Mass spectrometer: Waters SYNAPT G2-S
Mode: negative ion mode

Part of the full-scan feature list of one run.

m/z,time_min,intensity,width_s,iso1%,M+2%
835.229,3.83,1.9e5,5,38,9
857.211,3.83,2.3e4,5,40,-
439.094,3.83,5.4e3,6,17,-
175.023,3.83,5.2e3,7,6,-
433.107,3.88,1.0e4,5,22,4
321.151,3.88,5.4e3,5,-,-
383.166,3.90,1.4e4,5,21,-
254.137,3.91,2.1e4,4,13,-
187.096,4.03,7.5e4,6,9,-
125.096,4.03,1.0e4,6,8,-
209.078,4.03,9.9e3,6,10,-
269.043,4.06,6.0e3,6,17,17
170.081,4.06,4.8e3,5,-,-
237.122,4.08,4.4e4,5,11,-
341.120,4.08,2.7e4,5,16,1
195.112,4.08,7.8e3,5,-,-
485.159,4.10,1.3e4,4,24,2
203.127,4.10,9.7e3,6,10,-
268.062,4.18,1.0e4,21,15,6
387.160,4.20,1.0e4,5,17,-
214.107,4.20,6.4e3,6,12,-
489.133,4.20,5.9e3,5,30,5
361.182,4.24,6.8e3,6,18,-
194.081,4.26,5.4e3,5,-,-
269.043,4.28,2.3e4,6,14,2
385.182,4.31,1.8e5,4,15,2
771.367,4.31,9.4e3,4,38,-
270.132,4.36,7.3e3,6,14,-
189.112,4.38,1.6e4,6,11,-
203.127,4.46,5.9e3,4,12,-
279.132,4.50,1.7e4,5,13,-
447.123,4.51,6.1e3,5,25,-
268.152,4.53,4.1e5,4,12,1
537.309,4.53,5.0e4,4,26,5
559.291,4.53,2.4e4,4,28,-
336.139,4.53,5.4e3,5,20,-
477.251,4.56,6.2e3,5,25,-
186.112,4.58,1.2e5,5,8,1
395.211,4.58,1.4e4,5,18,-
395.159,4.63,5.0e3,6,17,-
263.126,4.66,6.9e3,5,19,-
261.111,4.70,1.4e4,4,13,-
225.075,4.70,1.2e4,5,12,-
361.146,4.71,4.7e3,5,20,-
373.182,4.86,1.6e5,5,15,3
747.367,4.86,2.4e4,4,35,-
769.350,4.86,9.8e3,4,36,9
264.071,4.86,9.3e3,5,13,11
441.168,4.86,8.0e3,5,24,4
425.175,4.88,5.1e3,5,26,-
263.126,4.91,1.3e4,5,15,-
240.122,4.93,4.6e3,6,-,-
323.113,4.98,3.0e4,5,14,4
155.107,4.98,9.3e3,6,11,-
387.197,4.98,8.9e3,6,21,3
385.182,4.99,4.9e3,6,17,-
259.095,5.01,1.6e4,6,17,3
387.161,5.03,1.1e4,5,18,-
266.137,5.11,6.4e3,5,20,-
348.998,5.13,7.3e3,26,-,-
383.166,5.18,3.4e4,7,18,5
203.127,5.18,8.9e3,5,9,-
452.190,5.19,5.4e3,6,23,-
483.170,5.21,8.6e3,6,29,6
186.112,5.36,1.1e4,6,13,-
203.127,5.38,1.6e4,6,11,-
449.103,5.41,2.6e4,6,20,5
273.074,5.41,5.7e3,6,19,-
253.049,5.43,2.9e5,5,11,-
473.066,5.43,5.4e3,7,28,7
153.018,5.44,1.8e4,78,-,-
155.107,5.44,6.2e3,6,11,-
255.064,5.48,5.0e4,5,15,2
371.076,5.48,7.8e3,6,21,-
410.122,5.50,4.7e3,8,21,8
335.019,5.52,6.7e3,18,16,-
301.126,5.56,6.5e3,4,15,-
385.181,5.59,1.2e4,5,20,-
375.161,5.59,7.2e3,5,17,-
443.092,5.64,1.3e4,5,25,5
155.106,5.66,1.3e4,5,-,-
688.992,5.66,5.6e3,13,33,19
333.004,5.68,5.6e5,17,12,4
253.048,5.68,2.1e5,17,12,2
199.096,5.68,7.0e3,5,11,-
449.102,5.71,5.1e3,6,25,-
198.112,5.72,2.0e4,6,10,-
387.161,5.72,6.4e3,5,18,-
391.192,5.81,4.6e3,7,22,-
419.223,5.83,5.6e3,4,-,-
198.112,5.84,1.3e4,5,-,-
387.198,5.84,1.3e4,6,20,-
363.014,5.84,1.2e4,13,20,8
275.090,5.84,7.1e3,3,-,-
245.137,5.84,4.5e3,5,-,-
703.356,5.86,2.0e4,6,36,8
256.153,5.86,1.0e4,4,-,-
283.058,5.86,8.5e3,6,13,12
335.019,5.86,7.6e3,12,-,-
290.998,5.89,1.1e4,10,13,10
449.103,5.91,7.4e3,5,-,-
320.147,5.92,7.6e3,4,-,-
433.109,5.94,3.1e5,3,17,3
201.112,5.94,2.4e5,4,7,1
867.221,5.94,2.6e4,3,-,-
257.080,5.94,1.8e4,3,16,-
139.112,5.94,1.5e4,4,11,-
223.094,5.94,1.1e4,4,-,-
455.090,5.94,8.6e3,3,-,-
487.082,5.96,2.9e4,4,22,5
175.024,5.96,8.3e3,4,7,-
431.187,5.98,9.9e3,4,22,-
199.133,5.98,9.2e3,6,10,3
481.156,5.98,5.6e3,4,-,-
387.198,5.99,2.7e4,7,22,-
413.213,5.99,1.1e4,3,-,-
360.145,5.99,8.1e3,10,20,5
286.164,6.01,5.1e3,6,-,-
389.213,6.04,5.6e4,5,16,-
459.087,6.18,7.0e3,4,-,-
242.138,6.21,7.8e3,4,-,-
401.213,6.23,9.6e3,4,-,-
408.160,6.26,4.2e4,4,-,-
286.163,6.26,3.6e4,7,-,-
360.144,6.27,2.9e4,5,16,5
271.058,6.27,1.3e4,3,-,-
415.191,6.27,6.5e3,5,-,-
348.998,6.27,4.6e3,10,19,-
303.141,6.29,3.4e5,4,-,-
355.135,6.31,1.4e5,3,14,-
203.127,6.31,8.9e3,3,-,-
198.112,6.32,1.5e4,3,-,-
473.065,6.32,6.9e3,6,-,-
373.145,6.36,9.1e4,4,-,-
525.225,6.36,4.9e3,4,30,-
415.191,6.39,5.8e5,5,17,2
387.160,6.39,7.1e3,5,-,-
737.234,6.39,4.7e3,5,-,-
269.043,6.41,1.3e5,4,13,2
337.034,6.41,5.3e4,6,14,6
290.140,6.44,2.1e4,4,-,-
198.112,6.44,2.0e4,7,-,-
302.103,6.46,2.8e4,5,15,4
459.086,6.46,1.3e4,7,-,-
401.212,6.46,6.1e3,6,20,-
321.040,6.47,3.8e5,11,12,4
413.212,6.47,4.9e3,4,18,-
305.157,6.49,9.3e3,3,-,-
415.227,6.49,7.2e3,4,-,-
487.081,6.51,1.6e4,3,-,-
253.142,6.51,9.1e3,3,-,-
569.324,6.52,1.1e5,4,-,-
329.157,6.52,6.9e4,3,13,-
377.065,6.52,6.8e3,6,19,9
351.050,6.54,7.7e3,9,16,-
263.002,6.54,6.8e3,9,13,11
387.106,6.54,5.9e3,6,-,-
358.128,6.54,5.4e3,4,17,-
305.157,6.56,1.7e4,3,16,3
401.176,6.56,1.0e4,3,-,-
212.127,6.58,1.0e4,5,13,-
383.166,6.59,4.9e4,5,18,-
387.197,6.59,2.1e4,5,21,-
371.130,6.59,1.8e4,6,-,-
317.157,6.59,6.0e3,6,-,-
229.015,6.62,1.5e4,12,9,5
348.998,6.64,2.2e5,10,12,5
269.042,6.64,9.8e4,9,12,2
183.101,6.64,1.4e4,3,-,-
401.212,6.64,4.6e3,7,-,-
431.128,6.66,5.0e3,3,-,-
244.153,6.67,3.3e4,3,-,-
201.111,6.67,9.9e3,4,11,-
415.228,6.67,7.4e3,4,14,-
116.035,6.67,6.9e3,3,-,-
481.201,6.71,1.9e4,3,-,-
222.111,6.71,9.8e3,3,-,-
385.181,6.71,7.9e3,5,-,-
212.127,6.71,6.5e3,3,-,-
224.127,6.72,7.4e3,5,12,-
415.191,6.76,9.7e3,3,20,-
317.157,6.78,3.4e4,4,15,-
277.020,6.78,2.2e4,5,-,-
553.329,6.78,1.3e4,5,27,-
461.139,6.80,9.0e3,4,-,-
329.230,6.82,9.8e3,4,-,-
257.079,6.82,8.8e3,5,13,-
379.171,6.86,1.1e4,5,20,-
353.029,6.87,3.5e4,8,14,5
226.143,6.87,7.8e3,5,12,-
242.138,6.87,5.7e3,3,-,-
224.127,6.89,3.3e4,3,-,-
273.074,6.89,7.7e3,8,15,6
401.213,6.89,4.6e3,4,-,-
214.143,6.91,9.1e3,3,13,-
316.119,6.92,2.5e4,8,15,5
267.063,6.92,1.0e4,3,-,-
955.437,6.96,5.1e3,29,54,19
343.172,7.02,4.6e4,3,-,-
277.142,7.07,2.0e4,4,-,-
319.173,7.07,8.0e3,3,-,-
266.137,7.14,1.2e5,4,13,-
233.093,7.14,9.5e3,11,10,-
270.168,7.14,5.2e3,6,-,-
941.495,7.17,1.2e4,5,-,-
987.500,7.17,1.1e4,5,56,-
393.187,7.17,6.3e3,5,24,-
363.014,7.22,5.0e3,6,14,-
514.277,7.26,1.2e4,8,27,9
347.019,7.31,2.1e4,8,16,4
267.064,7.31,5.1e3,8,19,-
226.143,7.31,4.9e3,7,-,-
407.275,7.32,5.9e3,6,-,-
345.187,7.35,8.9e3,5,-,-
371.203,7.39,2.6e5,3,16,2
227.127,7.39,1.1e4,3,-,-
283.058,7.40,8.7e3,5,-,-
251.126,7.47,2.6e4,7,14,3
379.008,7.49,1.9e4,10,15,6
299.053,7.49,6.4e3,11,17,4
385.218,7.79,9.0e4,3,18,-
363.013,7.86,7.5e3,8,18,9
335.055,7.87,1.1e4,8,19,7
330.134,7.90,1.5e4,10,17,6
265.142,7.90,5.7e3,8,19,-
564.322,8.22,9.6e3,4,-,-
344.149,8.32,1.3e5,11,14,5
476.270,8.32,3.6e4,3,21,4
564.321,8.34,9.1e4,3,25,-
504.301,8.34,2.5e4,3,25,-
295.224,8.39,4.6e3,4,20,-
540.321,8.47,8.6e3,3,-,-
540.322,8.59,9.0e4,4,23,4
452.271,8.59,1.1e4,3,-,-
480.302,8.61,2.7e4,4,26,-
566.338,8.72,1.9e4,4,25,6
506.318,8.72,6.0e3,4,-,-
478.287,8.72,5.0e3,3,-,-
526.343,8.77,2.9e4,7,-,-
466.324,8.77,1.3e4,5,-,-
299.257,8.92,5.7e3,4,22,-
568.353,9.22,2.6e4,4,26,-
508.334,9.22,7.2e3,3,27,-
361.198,9.40,4.7e3,10,18,5
327.123,9.42,1.2e4,3,28,-
353.138,9.47,1.5e4,6,25,8
303.230,9.49,4.6e3,6,-,-
379.154,9.58,1.0e5,4,24,1
279.230,9.58,3.1e4,3,-,-
333.167,9.58,2.3e4,6,16,3
341.139,9.67,6.7e3,4,27,6
301.154,9.78,1.0e4,29,-,-
355.154,9.95,8.7e4,4,23,5
255.231,9.95,5.8e3,4,-,-
381.169,10.00,5.7e4,4,26,7
281.246,10.00,1.2e4,4,21,-
317.172,10.48,6.7e3,9,24,4
836.567,10.50,6.6e3,45,-,-
383.185,10.62,2.5e4,6,28,6
265.145,10.83,6.0e4,8,11,4
309.171,11.15,1.4e4,8,15,-
297.150,11.31,1.0e4,15,-,-
353.196,11.35,7.7e3,8,18,5
421.220,11.56,1.4e4,9,23,5
293.176,11.58,3.0e4,9,16,5
311.165,11.85,2.6e4,19,18,5
337.202,11.96,6.3e3,10,20,-
325.181,12.41,1.6e4,26,22,-
339.196,13.27,5.7e3,22,23,7
199.995,13.31,9.3e4,4,18,-
321.040,13.31,7.1e4,4,-,-
422.977,13.31,4.0e4,4,13,-
438.951,13.31,2.3e4,4,14,18
207.992,13.31,1.8e4,3,21,-
353.029,13.31,1.8e4,4,14,-
205.976,13.31,1.6e4,4,-,-
165.999,13.31,1.2e4,4,18,-
200.994,13.31,1.0e4,4,17,-
173.996,13.31,9.9e3,5,14,-
213.974,13.31,8.9e3,5,21,-
320.032,13.31,8.8e3,3,-,-
333.004,13.31,8.7e3,3,-,-
438.972,13.31,8.3e3,3,16,-
215.989,13.31,8.0e3,3,15,-
454.966,13.31,5.8e3,3,15,-
252.040,13.31,5.7e3,3,-,-
160.017,13.31,5.7e3,3,-,-
454.945,13.31,5.7e3,4,17,-
348.998,13.31,5.4e3,4,16,-
470.940,13.31,4.7e3,4,13,-
112.985,13.34,5.2e3,3,-,-
248.958,13.34,4.9e3,4,-,-
174.955,13.39,1.2e4,9,3,-
304.910,13.39,7.4e3,5,-,-
199.995,13.53,4.7e3,8,27,-
